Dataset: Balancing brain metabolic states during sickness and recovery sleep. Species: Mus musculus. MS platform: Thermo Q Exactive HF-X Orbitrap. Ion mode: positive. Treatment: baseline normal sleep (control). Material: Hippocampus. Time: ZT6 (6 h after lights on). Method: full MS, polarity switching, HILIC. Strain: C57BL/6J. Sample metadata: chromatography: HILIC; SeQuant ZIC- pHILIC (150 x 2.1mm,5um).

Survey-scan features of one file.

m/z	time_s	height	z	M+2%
353.9373	1087	1.0e6	-	-
194.0840	1088	4.9e6	-	-
212.0884	1088	4.0e5	-	-
212.1188	1088	3.7e5	-	-
164.0664	1088	2.7e5	-	-
122.0808	1089	2.6e6	-	-
148.0601	1090	4.1e5	-	-
124.0866	1092	7.8e5	-	-
176.9672	1094	5.5e5	-	-
212.0891	1094	3.9e5	-	-
130.0496	1095	3.5e6	-	-
124.0965	1095	2.3e6	-	-
176.9896	1095	5.5e5	-	-
373.0968	1097	8.6e5	-	-
536.8832	1097	4.4e5	-	-
97.0646	1098	2.8e5	-	-
130.0496	1100	3.4e6	-	-
352.9214	1101	3.1e5	-	-
193.9920	1101	2.8e5	-	-
213.0978	1104	4.4e6	-	-
212.0700	1104	3.7e5	-	-
118.0859	1105	6.0e6	-	-
176.9662	1107	5.8e5	-	-
124.0965	1108	2.3e6	-	-
98.9839	1108	1.1e6	-	-
195.0007	1110	3.9e5	-	-
124.0867	1113	7.6e5	-	-
176.9898	1113	6.0e5	-	-
124.0965	1114	2.1e6	-	-
239.9664	1114	2.7e5	-	-
196.0015	1115	4.5e5	-	-
352.9442	1115	2.7e5	-	-
550.8668	1116	9.3e5	1	-
374.9038	1116	4.6e5	1	-
392.9137	1116	2.8e5	-	-
371.1000	1117	5.2e6	-	-
114.0659	1117	4.4e6	-	-
130.0496	1117	3.9e6	-	-
158.9603	1117	2.6e6	-	-
704.8607	1117	2.3e6	-	-
86.0598	1117	1.4e6	-	-
372.0989	1117	1.1e6	-	-
354.9381	1117	1.1e6	-	-
257.9768	1117	4.5e5	-	-
411.9165	1117	4.2e5	-	-
111.0802	1117	4.0e5	-	-
130.0496	1121	3.4e6	-	-
178.9750	1121	1.0e6	-	-
369.9605	1121	9.2e5	-	-
880.8242	1121	7.7e5	-	-
118.0859	1122	5.8e6	-	-
212.0887	1122	4.9e5	-	-
124.0965	1123	2.3e6	-	-
130.0496	1124	3.5e6	-	-
214.0986	1124	4.4e5	-	-
86.0598	1125	1.3e6	-	-
904.7826	1125	3.1e5	-	-
728.8216	1126	5.9e5	-	-
176.9671	1126	4.9e5	-	-
193.9921	1126	2.8e5	-	-
177.9741	1127	9.1e5	-	-
176.9663	1127	6.7e5	-	-
212.0895	1127	4.2e5	-	-
352.9215	1127	3.6e5	-	-
113.0594	1128	3.6e5	-	-
552.8555	1130	1.3e6	-	-
212.0980	1130	9.0e5	-	-
212.1019	1130	3.7e5	-	-
158.9603	1131	2.4e6	-	-
124.0966	1131	2.3e6	-	-
376.8919	1131	1.1e6	-	-
124.0867	1131	6.5e5	-	-
393.9187	1131	4.2e5	-	-
158.0444	1131	3.0e5	-	-
195.0873	1132	3.6e5	-	-
212.1199	1132	3.6e5	-	-
194.0026	1132	2.8e5	-	-
465.1415	1132	2.8e5	-	-
212.0896	1133	3.5e5	-	-
130.0496	1134	4.0e6	-	-
235.9657	1134	1.6e6	-	-
352.9238	1134	2.9e5	-	-
176.9904	1135	5.6e5	-	-
217.1792	1135	3.1e5	-	-
726.8287	1135	2.8e5	1	-
259.9656	1136	7.1e5	-	-
171.1124	1137	3.0e6	-	-
239.1383	1137	2.8e6	-	-
214.0903	1137	2.6e6	-	-
118.0859	1139	6.0e6	-	-
104.0703	1139	4.6e6	-	-
136.0615	1139	2.3e6	-	-
98.9839	1139	9.3e5	-	-
176.9742	1140	9.0e5	-	-
176.9762	1140	4.9e5	-	-
212.1005	1140	4.8e5	-	-
394.8901	1141	7.9e5	-	-
124.0965	1142	2.3e6	-	-
355.0686	1142	9.7e5	-	-
388.1264	1142	4.7e5	-	-
